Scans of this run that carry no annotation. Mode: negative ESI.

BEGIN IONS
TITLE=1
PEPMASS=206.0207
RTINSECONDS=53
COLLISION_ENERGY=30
202.0788 100
206.0208 49
144.0203 41
203.0863 41
90.0097 5
76.0192 4
89.9984 4
80.9653 3
98.0246 3
160.0275 3
100.0846 3
END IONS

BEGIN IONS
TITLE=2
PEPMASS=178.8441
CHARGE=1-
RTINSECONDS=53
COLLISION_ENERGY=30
178.8440 100
136.0263 11
99.9257 6
152.0349 5
66.0096 4
111.0319 4
80.9649 4
79.9575 3
134.0602 3
93.0203 3
END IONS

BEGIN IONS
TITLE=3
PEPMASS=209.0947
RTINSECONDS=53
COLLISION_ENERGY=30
209.0944 100
202.0788 87
203.0862 37
62.9641 26
93.9729 8
78.9589 6
80.9651 5
80.9744 4
84.9903 4
153.0317 3
165.0911 3
61.9248 3
138.9703 3
73.8795 3
112.0910 2
END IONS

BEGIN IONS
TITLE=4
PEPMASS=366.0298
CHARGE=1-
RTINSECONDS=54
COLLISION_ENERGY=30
202.0788 100
203.0858 51
181.0065 16
80.9172 11
126.0564 8
210.0328 7
78.9187 7
325.1856 7
198.0326 6
197.0931 5
57.9757 5
181.9912 4
348.2912 3
78.9044 3
271.1495 3
366.0287 3
END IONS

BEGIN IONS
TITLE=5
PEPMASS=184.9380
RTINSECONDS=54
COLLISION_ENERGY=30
140.0798 100
135.9451 27
139.0764 19
114.9581 14
141.0812 9
97.0658 3
58.9961 3
END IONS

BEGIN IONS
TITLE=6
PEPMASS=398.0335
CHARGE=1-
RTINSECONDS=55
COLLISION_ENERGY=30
352.0401 100
353.0435 13
398.0335 8
202.0788 3
END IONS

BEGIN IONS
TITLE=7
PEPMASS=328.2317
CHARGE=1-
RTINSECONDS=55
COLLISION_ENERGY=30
202.0788 100
203.0862 43
183.0665 8
122.9759 7
80.9170 7
59.0141 5
162.9832 3
78.9189 3
END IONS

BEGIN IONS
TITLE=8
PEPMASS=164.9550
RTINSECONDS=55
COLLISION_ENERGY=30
121.0295 100
149.0096 98
164.9550 35
98.9634 6
150.0104 5
78.9192 4
122.0334 4
80.9169 4
120.0458 3
74.9911 3
137.9408 3
61.9884 3
41.9986 3
78.9591 3
91.0226 2
83.9912 2
80.9654 2
END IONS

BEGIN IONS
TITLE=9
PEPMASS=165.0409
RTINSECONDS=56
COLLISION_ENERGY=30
149.0094 100
165.0407 35
121.0294 24
150.0094 5
93.0013 3
74.9907 3
END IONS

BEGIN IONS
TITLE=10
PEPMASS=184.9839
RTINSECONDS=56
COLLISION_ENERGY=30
140.0798 100
135.9450 24
139.0764 18
114.9581 17
141.0815 9
97.0657 2
END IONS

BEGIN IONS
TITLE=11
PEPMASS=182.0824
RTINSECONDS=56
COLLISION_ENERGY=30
139.0764 100
112.9612 4
END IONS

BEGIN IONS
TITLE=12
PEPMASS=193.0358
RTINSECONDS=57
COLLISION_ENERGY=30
80.9652 100
157.0020 69
111.0200 27
122.9840 23
149.0597 20
108.9683 20
END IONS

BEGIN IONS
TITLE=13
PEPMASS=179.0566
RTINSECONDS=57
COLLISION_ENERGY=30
135.0456 100
136.0268 98
79.9576 82
152.0360 81
121.0294 69
80.9653 62
93.0204 37
62.9551 34
91.0554 34
60.9007 34
111.0320 32
END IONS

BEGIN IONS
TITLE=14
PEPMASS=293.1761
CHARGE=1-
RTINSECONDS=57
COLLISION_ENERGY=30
293.1788 100
202.0788 92
203.0863 53
193.1597 44
236.1052 43
221.1545 37
249.1851 19
96.9601 16
220.1465 12
192.1156 9
202.0553 6
237.1101 4
222.1588 4
194.1618 4
71.0138 3
193.8882 2
177.7945 2
END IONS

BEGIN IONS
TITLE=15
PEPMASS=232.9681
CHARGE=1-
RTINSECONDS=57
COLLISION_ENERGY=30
153.0112 100
202.0788 58
232.9679 28
203.0862 25
80.9652 21
79.9573 12
204.9735 8
154.0148 3
END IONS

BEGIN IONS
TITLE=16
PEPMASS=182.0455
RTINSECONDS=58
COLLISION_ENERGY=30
139.0763 100
112.9610 4
END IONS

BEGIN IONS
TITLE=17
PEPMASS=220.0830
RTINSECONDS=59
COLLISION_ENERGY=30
202.0788 100
203.0859 56
124.0072 14
173.0814 6
177.0114 6
202.0553 5
79.9572 5
178.9833 4
80.9648 4
112.0405 3
201.0709 3
177.0759 3
76.9254 2
97.9890 2
END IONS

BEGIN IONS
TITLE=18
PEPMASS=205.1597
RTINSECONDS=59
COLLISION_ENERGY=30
205.1597 100
202.0788 26
203.0860 13
144.0204 4
179.0680 1
127.0450 1
137.1304 1
160.0279 1
87.0083 1
END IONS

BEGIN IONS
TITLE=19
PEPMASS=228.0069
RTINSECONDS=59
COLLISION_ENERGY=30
202.0788 100
203.0869 49
166.0065 10
228.0061 7
END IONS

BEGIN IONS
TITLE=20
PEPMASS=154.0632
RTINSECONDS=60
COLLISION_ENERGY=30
80.9651 100
79.9572 7
45.9935 5
41.9986 5
110.0250 3
111.0203 2
139.0404 2
98.0012 2
END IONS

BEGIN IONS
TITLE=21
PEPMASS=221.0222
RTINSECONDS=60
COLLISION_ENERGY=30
221.0224 100
202.0788 54
203.0867 27
124.0074 21
177.0116 7
80.9651 6
79.9577 4
178.9838 4
201.0709 2
153.0036 2
71.0499 2
202.8149 2
202.0587 1
END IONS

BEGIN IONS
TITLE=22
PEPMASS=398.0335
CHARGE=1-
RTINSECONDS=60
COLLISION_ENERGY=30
352.0402 100
353.0435 12
398.0336 8
202.0788 5
339.1993 3
61.9884 3
203.0865 2
END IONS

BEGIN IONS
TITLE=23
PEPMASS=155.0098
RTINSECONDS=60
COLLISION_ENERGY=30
80.9651 100
98.0008 10
82.9609 7
41.9985 6
45.9934 6
111.0815 5
79.9572 5
111.0199 5
96.9599 4
112.0153 3
84.0090 3
139.0397 3
127.0514 2
155.0076 2
110.0246 2
137.9828 2
END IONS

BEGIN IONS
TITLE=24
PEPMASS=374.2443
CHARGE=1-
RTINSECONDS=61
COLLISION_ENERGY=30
374.2445 100
202.0788 1
203.0860 1
358.0130 1
END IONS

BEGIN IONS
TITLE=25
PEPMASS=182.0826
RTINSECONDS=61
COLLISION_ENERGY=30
139.0765 100
END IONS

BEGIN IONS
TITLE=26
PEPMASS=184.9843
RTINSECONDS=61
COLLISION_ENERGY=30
140.0798 100
139.0764 19
141.0816 9
135.9451 9
114.9581 4
97.0658 3
END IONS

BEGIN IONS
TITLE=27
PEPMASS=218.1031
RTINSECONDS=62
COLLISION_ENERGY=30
202.0788 100
203.0862 55
202.0556 7
119.9761 5
80.9650 5
87.0092 5
201.0723 4
79.9578 3
137.0027 3
202.0195 3
88.0407 3
END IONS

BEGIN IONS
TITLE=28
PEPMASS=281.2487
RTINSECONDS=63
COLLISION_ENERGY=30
281.2450 100
58.0298 84
202.0788 47
203.0863 23
224.0807 3
59.0332 2
235.0750 2
END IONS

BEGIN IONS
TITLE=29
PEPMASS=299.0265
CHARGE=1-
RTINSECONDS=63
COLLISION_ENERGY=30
202.0788 100
299.0257 88
282.9947 70
203.0864 48
62.9642 11
283.9961 10
241.0854 9
202.0553 6
150.9893 5
208.9768 4
198.9923 3
59.0138 3
135.9462 3
99.0083 3
184.0147 3
149.0086 3
138.9702 3
254.8495 2
END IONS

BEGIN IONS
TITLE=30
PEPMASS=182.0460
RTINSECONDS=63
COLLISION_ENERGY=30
139.0762 100
112.9610 3
END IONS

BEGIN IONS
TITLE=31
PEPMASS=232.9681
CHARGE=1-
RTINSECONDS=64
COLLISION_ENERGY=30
202.0788 100
153.0114 84
203.0862 49
232.9675 23
80.9652 14
79.9572 12
204.9732 6
154.0148 4
108.9189 2
201.0719 2
END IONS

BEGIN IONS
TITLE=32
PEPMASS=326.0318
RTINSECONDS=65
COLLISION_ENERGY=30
119.9761 100
202.0788 52
183.0661 24
203.0857 24
183.0137 5
202.0551 3
139.0763 3
END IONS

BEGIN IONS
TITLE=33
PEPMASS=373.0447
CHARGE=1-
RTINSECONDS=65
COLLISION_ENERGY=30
357.0132 100
202.0788 57
225.0076 44
203.0858 30
358.0135 23
119.9758 8
61.9884 7
150.9890 6
358.9937 4
356.9552 4
226.0084 4
202.0552 3
99.0075 2
END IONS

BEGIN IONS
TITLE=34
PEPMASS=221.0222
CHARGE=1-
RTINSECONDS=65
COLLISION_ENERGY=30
221.0223 100
202.0788 66
203.0861 34
178.9834 4
119.9764 4
71.0501 3
80.9652 3
END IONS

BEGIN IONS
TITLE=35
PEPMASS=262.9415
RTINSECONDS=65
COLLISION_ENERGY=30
119.9761 100
202.0788 57
203.0861 25
80.9654 8
205.0484 7
79.9575 5
202.0552 3
219.0705 3
END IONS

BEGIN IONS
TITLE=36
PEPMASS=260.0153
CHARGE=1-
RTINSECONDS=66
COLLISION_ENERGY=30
260.0149 100
202.0788 39
80.9650 29
203.0859 18
224.0370 7
79.9572 6
106.9810 4
205.0478 4
94.9809 2
116.0502 2
135.9459 2
75.0086 2
116.9293 1
244.2838 1
176.0012 1
53.0180 1
END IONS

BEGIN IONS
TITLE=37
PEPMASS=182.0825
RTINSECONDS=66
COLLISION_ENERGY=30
139.0765 100
112.9610 3
END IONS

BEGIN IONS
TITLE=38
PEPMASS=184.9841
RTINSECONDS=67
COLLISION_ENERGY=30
140.0798 100
139.0765 20
135.9451 16
114.9581 11
141.0817 10
97.0662 2
END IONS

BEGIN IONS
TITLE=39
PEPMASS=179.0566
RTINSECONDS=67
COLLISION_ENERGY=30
136.0272 100
80.9655 76
135.0445 75
111.0315 64
79.9582 49
93.0207 46
106.9814 45
149.9250 36
94.0052 31
END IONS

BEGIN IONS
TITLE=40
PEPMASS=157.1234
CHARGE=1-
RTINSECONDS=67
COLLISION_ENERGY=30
157.1234 100
113.0610 1
END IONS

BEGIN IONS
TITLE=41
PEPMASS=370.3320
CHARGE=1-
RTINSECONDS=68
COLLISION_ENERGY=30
202.0788 100
203.0860 51
226.1813 36
350.3054 33
368.3158 31
208.1709 15
370.3328 15
171.1398 13
238.1817 11
334.3138 10
198.1864 9
141.1289 8
256.1930 7
352.3213 7
202.1022 6
201.0709 5
353.3070 5
338.3061 5
351.3070 4
61.9885 4
143.0713 4
63.9807 3
END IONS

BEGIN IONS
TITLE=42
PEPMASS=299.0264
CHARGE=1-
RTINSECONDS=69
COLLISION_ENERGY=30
202.0788 100
299.0261 89
282.9948 64
203.0855 50
241.0857 11
283.9956 10
278.2500 9
202.0555 7
253.2535 5
283.0326 4
266.9648 4
208.9769 3
59.0141 3
184.0136 3
296.2606 3
170.1194 3
281.2705 3
74.9466 3
89.9719 2
END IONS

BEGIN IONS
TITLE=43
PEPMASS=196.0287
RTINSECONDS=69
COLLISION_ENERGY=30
125.0162 100
196.0285 32
178.9836 10
126.0556 7
152.0023 6
124.0069 6
150.0194 6
124.0402 2
END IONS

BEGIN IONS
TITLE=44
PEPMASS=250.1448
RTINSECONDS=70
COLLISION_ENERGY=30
202.0788 100
250.1449 67
203.0863 48
80.9650 12
84.9911 7
57.9758 5
185.0005 5
169.0626 4
75.0452 4
151.0506 3
167.0637 3
98.9249 3
169.8616 3
190.9804 3
79.0401 2
END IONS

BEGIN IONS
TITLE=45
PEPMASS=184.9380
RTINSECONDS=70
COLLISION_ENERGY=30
140.0799 100
135.9451 22
139.0765 18
114.9581 14
141.0820 10
141.1284 5
97.0658 3
END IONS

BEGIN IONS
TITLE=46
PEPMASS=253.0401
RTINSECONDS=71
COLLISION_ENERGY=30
57.9757 100
202.0788 96
203.0867 44
125.0165 39
209.1545 30
152.0272 23
127.0132 13
154.0247 11
166.0628 10
126.0202 6
153.0303 4
139.0513 3
98.0252 3
80.9650 3
61.9886 3
END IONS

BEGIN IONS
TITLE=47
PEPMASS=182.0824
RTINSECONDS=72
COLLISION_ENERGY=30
139.0765 100
112.9611 7
END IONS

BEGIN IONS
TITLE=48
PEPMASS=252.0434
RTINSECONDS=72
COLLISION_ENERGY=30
202.0788 100
125.0163 100
152.0270 59
57.9756 49
203.0858 48
209.1542 11
80.9654 8
166.0627 6
181.0063 4
126.0190 3
169.0625 3
182.9643 3
67.0949 3
120.9723 3
105.1221 3
END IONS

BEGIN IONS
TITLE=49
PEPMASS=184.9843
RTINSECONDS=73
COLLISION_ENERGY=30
140.0798 100
135.9451 49
114.9581 36
139.0764 19
141.0816 8
97.0658 4
113.0611 2
41.9985 2
END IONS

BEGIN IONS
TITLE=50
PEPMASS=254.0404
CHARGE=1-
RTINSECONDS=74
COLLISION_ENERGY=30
202.0788 100
127.0134 58
203.0860 47
154.0239 39
125.0164 14
57.9757 14
209.1558 13
153.0303 8
126.0204 6
156.0672 5
210.1590 5
197.0020 4
152.0277 4
85.0296 3
196.1156 3
166.1239 3
61.9885 3
155.0293 3
202.0575 2
END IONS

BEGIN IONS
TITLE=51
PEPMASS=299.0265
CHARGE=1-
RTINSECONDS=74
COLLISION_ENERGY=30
299.0264 100
282.9951 84
202.0788 44
203.0859 20
283.9951 12
150.9892 7
241.0859 5
266.9633 5
281.0148 3
208.9761 3
87.0087 2
184.0154 2
201.0668 2
END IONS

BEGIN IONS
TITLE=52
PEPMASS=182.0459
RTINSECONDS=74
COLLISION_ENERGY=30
139.0764 100
112.9610 11
END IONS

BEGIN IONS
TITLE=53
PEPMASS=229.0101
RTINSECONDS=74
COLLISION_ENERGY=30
202.0788 100
127.0135 58
203.0861 45
183.0035 24
128.0168 8
184.0070 6
139.0131 6
150.0558 6
144.0234 4
186.0014 3
70.0301 3
98.0246 3
END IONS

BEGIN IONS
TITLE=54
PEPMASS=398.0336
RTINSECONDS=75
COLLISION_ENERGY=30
352.0405 100
202.0788 82
339.1992 41
203.0856 39
340.2029 10
353.0443 10
398.0348 8
242.1035 7
61.9884 5
202.0556 5
224.0947 3
162.8506 2
END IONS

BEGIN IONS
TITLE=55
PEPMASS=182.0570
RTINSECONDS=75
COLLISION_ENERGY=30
139.0764 100
112.9611 15
END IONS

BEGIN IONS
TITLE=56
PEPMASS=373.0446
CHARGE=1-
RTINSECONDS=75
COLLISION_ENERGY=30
202.0788 100
203.0858 50
357.0134 41
225.0063 13
61.9885 12
358.0163 7
202.1021 5
201.0709 4
224.0717 3
59.9112 3
END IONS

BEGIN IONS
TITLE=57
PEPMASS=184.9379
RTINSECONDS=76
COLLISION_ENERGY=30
135.9450 100
140.0798 83
114.9581 36
139.0763 16
141.0808 7
97.0658 4
113.0612 3
124.0768 2
136.9487 2
END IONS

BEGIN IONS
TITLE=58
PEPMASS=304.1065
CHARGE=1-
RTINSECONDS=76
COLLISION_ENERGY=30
202.0788 100
203.0859 55
180.0780 8
113.0359 7
99.0089 4
268.1294 4
179.0702 4
153.0661 4
119.9232 3
96.9597 3
156.8803 3
END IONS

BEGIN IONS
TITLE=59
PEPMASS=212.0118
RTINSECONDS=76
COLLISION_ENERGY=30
132.0456 100
202.0788 66
203.0865 30
140.0347 10
153.0311 6
202.0558 5
195.0418 5
133.0488 4
202.1021 4
151.0518 4
112.0412 3
181.0254 3
80.9651 3
64.9703 3
183.0412 3
48.9802 2
201.0670 2
59.0492 2
56.0007 2
125.0371 2
99.9433 2
69.0971 2
END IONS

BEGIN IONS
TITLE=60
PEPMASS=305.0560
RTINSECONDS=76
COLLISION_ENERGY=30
202.0788 100
203.0859 42
180.0778 12
113.0359 12
80.9652 7
224.0668 6
149.0357 5
137.0721 5
201.0692 4
153.0667 4
143.0648 3
268.1300 3
261.1469 3
79.9573 3
154.0359 3
END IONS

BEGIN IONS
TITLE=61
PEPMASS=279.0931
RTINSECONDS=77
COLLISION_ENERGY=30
202.0788 100
203.0868 43
80.9655 6
201.0678 4
169.0619 3
240.1922 3
202.0568 2
END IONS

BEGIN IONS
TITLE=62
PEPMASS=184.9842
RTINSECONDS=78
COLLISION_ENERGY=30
135.9451 100
140.0799 34
114.9582 23
139.0764 7
97.0658 4
141.0804 3
113.0607 3
END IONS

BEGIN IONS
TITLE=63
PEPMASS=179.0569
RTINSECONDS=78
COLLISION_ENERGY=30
136.0267 100
93.0205 42
119.9758 40
111.0321 38
130.8860 35
END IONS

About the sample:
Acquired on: Thermo Orbitrap Exploris 120
Run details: run type: pooled QC; chromatography: HILIC; ACQUITY UPLC BEH Amide (150 x 2.1 mm, 1.7 μm); material: Tumor cells
Data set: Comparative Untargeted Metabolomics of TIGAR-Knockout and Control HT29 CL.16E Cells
